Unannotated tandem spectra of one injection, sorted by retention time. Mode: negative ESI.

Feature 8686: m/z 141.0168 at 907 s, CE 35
59.0135 | 1000; 78.9183 | 17

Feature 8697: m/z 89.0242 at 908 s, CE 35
50.5412 | 336; 58.5801 | 318; 63.2478 | 388; 89.0238 | 1000

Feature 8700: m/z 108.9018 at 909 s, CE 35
59.9245 | 871; 64.2325 | 713; 67.6584 | 673; 69.2853 | 1000; 71.2918 | 839
74.8562 | 750; 79.3684 | 745; 101.9178 | 778

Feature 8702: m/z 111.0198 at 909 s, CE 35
59.6781 | 882; 60.8760 | 808; 62.8344 | 825; 64.6950 | 630; 70.9513 | 708
73.6724 | 713; 83.2149 | 671; 95.6086 | 767; 99.1408 | 799; 111.0194 | 1000

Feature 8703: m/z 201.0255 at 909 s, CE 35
55.0698 | 105; 59.0135 | 1000; 63.8890 | 99; 88.0294 | 119; 96.9313 | 113
102.9231 | 102; 129.1156 | 128

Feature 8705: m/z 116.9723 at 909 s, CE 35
53.0604 | 263; 59.0133 | 1000; 94.0974 | 295; 99.9253 | 525

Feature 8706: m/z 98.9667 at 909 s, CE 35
59.0133 | 554; 60.9926 | 1000; 65.0884 | 242

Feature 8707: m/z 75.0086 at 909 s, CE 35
54.9277 | 288; 63.2174 | 292; 64.3395 | 247; 75.0082 | 1000

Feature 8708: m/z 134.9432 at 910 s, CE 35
59.0134 | 1000; 84.9332 | 435; 99.9253 | 925

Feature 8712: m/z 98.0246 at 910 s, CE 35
51.6450 | 932; 55.6001 | 896; 62.0481 | 797; 63.1703 | 795; 63.3953 | 746
63.7436 | 796; 74.7685 | 789; 80.0617 | 979; 84.2167 | 1000

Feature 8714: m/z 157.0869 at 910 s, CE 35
59.0135 | 1000

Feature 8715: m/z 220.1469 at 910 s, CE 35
74.0689 | 397; 148.0527 | 338; 164.8677 | 255; 166.9836 | 537; 199.2090 | 359
203.1789 | 332; 220.1463 | 1000

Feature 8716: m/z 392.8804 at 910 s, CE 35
59.0136 | 1000; 59.0149 | 210; 156.9901 | 278; 163.0255 | 189; 290.9673 | 228

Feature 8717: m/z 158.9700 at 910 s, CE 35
59.0135 | 1000; 60.0167 | 33; 60.9928 | 18; 61.0176 | 56; 68.0839 | 15
103.0304 | 16; 144.1759 | 15; 149.9866 | 19; 149.9991 | 25

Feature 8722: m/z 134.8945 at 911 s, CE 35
59.0133 | 364; 88.9002 | 178; 99.9253 | 383; 107.0357 | 210; 134.8942 | 1000

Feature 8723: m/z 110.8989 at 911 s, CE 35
54.9041 | 776; 95.9872 | 842; 98.0849 | 1000

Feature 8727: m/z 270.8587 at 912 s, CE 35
62.5417 | 1000; 172.8138 | 881; 190.9091 | 948

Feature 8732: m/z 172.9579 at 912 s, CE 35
53.3522 | 291; 56.2548 | 335; 56.7746 | 344; 59.4836 | 330; 79.0253 | 362
80.4137 | 385; 85.6075 | 382; 85.6278 | 350; 99.9858 | 424; 104.6417 | 373
106.6954 | 327; 154.9468 | 1000

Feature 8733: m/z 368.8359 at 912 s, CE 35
59.0133 | 1000; 67.9685 | 447; 102.1399 | 450; 122.9783 | 456; 132.9456 | 656
203.1751 | 473; 234.0705 | 431; 322.6744 | 486

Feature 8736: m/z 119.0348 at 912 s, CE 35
59.0135 | 1000

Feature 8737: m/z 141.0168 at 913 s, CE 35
59.0135 | 1000; 78.9184 | 13

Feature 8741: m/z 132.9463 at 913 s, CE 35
59.0135 | 1000; 92.0776 | 187; 103.9023 | 181; 115.0032 | 241

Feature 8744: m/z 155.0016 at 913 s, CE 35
59.0135 | 1000; 68.0137 | 11; 76.9698 | 27

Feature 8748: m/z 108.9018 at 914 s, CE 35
51.1665 | 1000; 55.2660 | 878; 61.0007 | 797; 73.6866 | 934; 83.7496 | 985
103.3716 | 993

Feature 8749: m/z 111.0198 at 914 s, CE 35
67.9995 | 829; 77.9032 | 708; 80.0955 | 681; 105.1325 | 697; 111.0195 | 1000

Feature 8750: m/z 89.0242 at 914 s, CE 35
59.0133 | 680; 70.6441 | 408; 74.1331 | 507; 89.0238 | 1000

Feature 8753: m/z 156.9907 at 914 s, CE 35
59.0135 | 1000

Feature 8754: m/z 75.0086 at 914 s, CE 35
51.0085 | 222; 75.0082 | 1000

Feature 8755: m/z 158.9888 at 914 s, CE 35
59.0135 | 1000; 61.0176 | 55; 65.0219 | 16; 77.0840 | 18; 85.9658 | 16
120.8906 | 16; 129.8267 | 19

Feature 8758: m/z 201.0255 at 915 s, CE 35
59.0135 | 1000; 73.9174 | 71; 87.9513 | 86; 124.9713 | 99; 178.9147 | 78

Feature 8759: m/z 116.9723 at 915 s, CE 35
59.0134 | 1000; 73.0291 | 463; 75.0084 | 289; 111.9351 | 242

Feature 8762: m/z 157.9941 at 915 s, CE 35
57.9713 | 19; 57.9965 | 21; 59.0135 | 1000; 60.0168 | 314; 61.0803 | 19
91.8889 | 20

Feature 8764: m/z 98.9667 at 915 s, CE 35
59.0134 | 441; 60.9926 | 1000; 63.2405 | 307; 67.2096 | 318; 87.7683 | 301
97.3592 | 276

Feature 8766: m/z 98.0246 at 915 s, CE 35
54.0215 | 570; 78.9584 | 1000; 86.1195 | 512; 89.8979 | 601; 90.0887 | 587
93.8906 | 553

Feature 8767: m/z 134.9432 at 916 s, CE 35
59.0133 | 533; 91.0882 | 314; 99.9251 | 1000

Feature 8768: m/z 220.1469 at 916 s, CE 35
59.0134 | 214; 90.9876 | 121; 106.8810 | 136; 142.0216 | 154; 148.0523 | 270
149.9851 | 222; 149.9976 | 244; 150.0039 | 176; 150.0102 | 153; 166.9898 | 146
171.1327 | 144; 205.1228 | 250; 205.2360 | 174; 220.1464 | 1000

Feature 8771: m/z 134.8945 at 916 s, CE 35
59.0133 | 238; 59.0857 | 158; 81.0998 | 150; 99.9251 | 246; 107.0492 | 199
134.8940 | 1000

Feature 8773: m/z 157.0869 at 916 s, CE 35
59.0135 | 1000

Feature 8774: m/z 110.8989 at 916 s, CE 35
94.2710 | 1000; 109.2477 | 970

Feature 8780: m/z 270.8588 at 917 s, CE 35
59.0135 | 1000; 66.9106 | 855; 89.0663 | 807; 238.0361 | 921; 253.9090 | 863

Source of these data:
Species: Vibrio cholerae
Instrument: Thermo Fusion Orbitrap
Method: hilic neg
Material: bacterial cells
Strain: N16961 background
Genotype: wild type
Sample: sample source: Bacterial origin
Project: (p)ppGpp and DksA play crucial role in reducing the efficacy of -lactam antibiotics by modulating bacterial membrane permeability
